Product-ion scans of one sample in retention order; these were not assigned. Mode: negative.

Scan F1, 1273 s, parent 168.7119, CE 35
strong (>30%): 72.437 66.916 56.594

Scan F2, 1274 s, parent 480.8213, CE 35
strong (>30%): 413.522 188.686 184.666 137.388 122.594 90.712

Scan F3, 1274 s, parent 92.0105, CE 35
strong (>30%): 87.819 52.255 50.834

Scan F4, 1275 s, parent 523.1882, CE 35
strong (>30%): 329.582 240.617 201.649 145.314 127.509 69.029 67.328 63.717 61.292 52.429

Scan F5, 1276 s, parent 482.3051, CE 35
strong (>30%): 129.505 104.546 97.568 84.057 80.951 60.676 52.206

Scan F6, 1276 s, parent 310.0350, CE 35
strong (>30%): 254.269 249.395 239.195 168.381 158.399 69.370

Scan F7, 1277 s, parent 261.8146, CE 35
strong (>30%): 236.117 155.002 101.892 74.045

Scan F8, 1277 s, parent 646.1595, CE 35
strong (>30%): 450.084 161.186 150.991 143.064 128.848 102.940 63.927 62.966

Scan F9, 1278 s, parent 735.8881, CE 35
strong (>30%): 248.077 218.210 146.072 93.112

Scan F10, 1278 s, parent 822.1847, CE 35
strong (>30%): 528.845 289.713 270.138 129.141

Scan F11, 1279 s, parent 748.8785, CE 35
strong (>30%): 632.812 470.420 354.295 333.013 321.124 148.972 122.840

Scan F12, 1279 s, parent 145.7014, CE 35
strong (>30%): 70.904

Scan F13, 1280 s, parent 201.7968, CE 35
strong (>30%): 150.019 150.007 83.875 74.987 65.922

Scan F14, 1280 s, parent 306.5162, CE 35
strong (>30%): 162.376 130.979 76.093 71.513 70.159 66.743

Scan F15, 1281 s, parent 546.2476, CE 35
strong (>30%): 154.113 146.228 137.129 109.469 62.603 59.075 51.456

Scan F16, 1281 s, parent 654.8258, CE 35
strong (>30%): 524.173 410.263 385.378 360.054

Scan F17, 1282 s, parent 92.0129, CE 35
strong (>30%): 73.539 64.504

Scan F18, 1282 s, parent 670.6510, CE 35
strong (>30%): 153.753 133.343 80.959 75.155

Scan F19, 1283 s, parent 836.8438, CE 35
strong (>30%): 614.774 416.638 291.267 241.461 168.378 166.617 141.294 108.555 90.195 80.478

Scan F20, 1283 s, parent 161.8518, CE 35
strong (>30%): 93.387 83.147 64.589 54.629 53.983

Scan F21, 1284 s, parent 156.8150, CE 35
strong (>30%): 84.765 58.975 56.991 54.218

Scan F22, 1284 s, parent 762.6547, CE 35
strong (>30%): 685.248 450.739 350.199 157.983

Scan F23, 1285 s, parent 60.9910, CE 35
strong (>30%): 59.256 59.027 57.033 56.755 54.635

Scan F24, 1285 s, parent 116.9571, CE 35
strong (>30%): 83.720 73.544 71.424 61.798 58.796 56.818

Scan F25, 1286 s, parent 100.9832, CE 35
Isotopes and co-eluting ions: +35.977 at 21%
strong (>30%): 56.994
medium (5-30%): 75.020 60.991

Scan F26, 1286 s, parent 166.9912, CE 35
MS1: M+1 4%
strong (>30%): 78.811 73.902 71.301 66.240 60.461

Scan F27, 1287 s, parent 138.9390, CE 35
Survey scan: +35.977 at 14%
strong (>30%): 79.002 76.994

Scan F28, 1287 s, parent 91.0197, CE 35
strong (>30%): 81.175 57.245 52.144 50.908

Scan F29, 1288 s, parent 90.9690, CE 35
strong (>30%): 87.013 79.262 71.561 68.120 66.684 64.689 53.450

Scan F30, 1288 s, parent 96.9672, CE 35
strong (>30%): 88.109 86.996 85.138 74.928 50.832

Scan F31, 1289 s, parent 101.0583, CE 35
strong (>30%): 98.586 67.415 56.656 53.360 51.925 50.219

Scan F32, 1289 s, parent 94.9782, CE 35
strong (>30%): 94.978 76.968

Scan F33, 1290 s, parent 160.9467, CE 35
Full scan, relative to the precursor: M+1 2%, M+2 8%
strong (>30%): 138.856 106.482 80.667 74.335 54.749

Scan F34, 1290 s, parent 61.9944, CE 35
strong (>30%): 53.124

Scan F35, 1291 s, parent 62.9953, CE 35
strong (>30%): 61.986
medium (5-30%): 62.995 61.994

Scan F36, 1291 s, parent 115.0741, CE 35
strong (>30%): 99.224 76.089 61.122 55.897

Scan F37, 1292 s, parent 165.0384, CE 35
strong (>30%): 120.384 119.204 115.574 98.415 85.914 70.779 53.243 52.762

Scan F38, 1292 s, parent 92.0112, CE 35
strong (>30%): 77.196 74.278 73.457 60.408 55.066

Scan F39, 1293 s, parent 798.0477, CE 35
strong (>30%): 740.076 738.838 511.335 475.905 372.723 249.253 121.095 118.027 113.999 62.900 58.075

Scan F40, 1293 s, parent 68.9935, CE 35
strong (>30%): 62.995 61.017

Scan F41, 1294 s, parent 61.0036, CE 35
strong (>30%): 60.991

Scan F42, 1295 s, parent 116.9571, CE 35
strong (>30%): 74.138 73.777 73.230 55.906 50.275

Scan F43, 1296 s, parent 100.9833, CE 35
strong (>30%): 69.959 65.432 61.615 53.684

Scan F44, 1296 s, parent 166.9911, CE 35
strong (>30%): 145.715 129.637 98.827 86.396 77.323 72.426 66.052 61.681

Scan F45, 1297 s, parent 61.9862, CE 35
strong (>30%): 57.977 56.292

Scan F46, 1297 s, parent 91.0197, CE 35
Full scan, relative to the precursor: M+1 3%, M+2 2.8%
strong (>30%): 76.298

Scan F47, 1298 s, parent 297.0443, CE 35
strong (>30%): 149.321 96.040 92.737 83.629 69.735 51.962

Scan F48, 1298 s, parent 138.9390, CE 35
strong (>30%): 109.449 108.158 91.695 83.967 63.451 62.500 60.598 51.517

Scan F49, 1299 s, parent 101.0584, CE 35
strong (>30%): 101.059 60.991 56.994
weak (<5%): 71.009

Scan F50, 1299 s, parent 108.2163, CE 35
strong (>30%): 88.914 87.164 69.656 65.228 50.689 50.180

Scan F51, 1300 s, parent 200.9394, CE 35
strong (>30%): 144.495 81.587 73.735 59.719 52.796 51.984

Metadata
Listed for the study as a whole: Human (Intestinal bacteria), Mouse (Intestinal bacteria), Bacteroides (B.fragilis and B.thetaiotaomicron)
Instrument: Thermo Q-Exactive HF
Sample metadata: time: 24 h; material: microbial cells; treatment: 13C-labelled inulin tracer; method: HILIC-HRMS
Study: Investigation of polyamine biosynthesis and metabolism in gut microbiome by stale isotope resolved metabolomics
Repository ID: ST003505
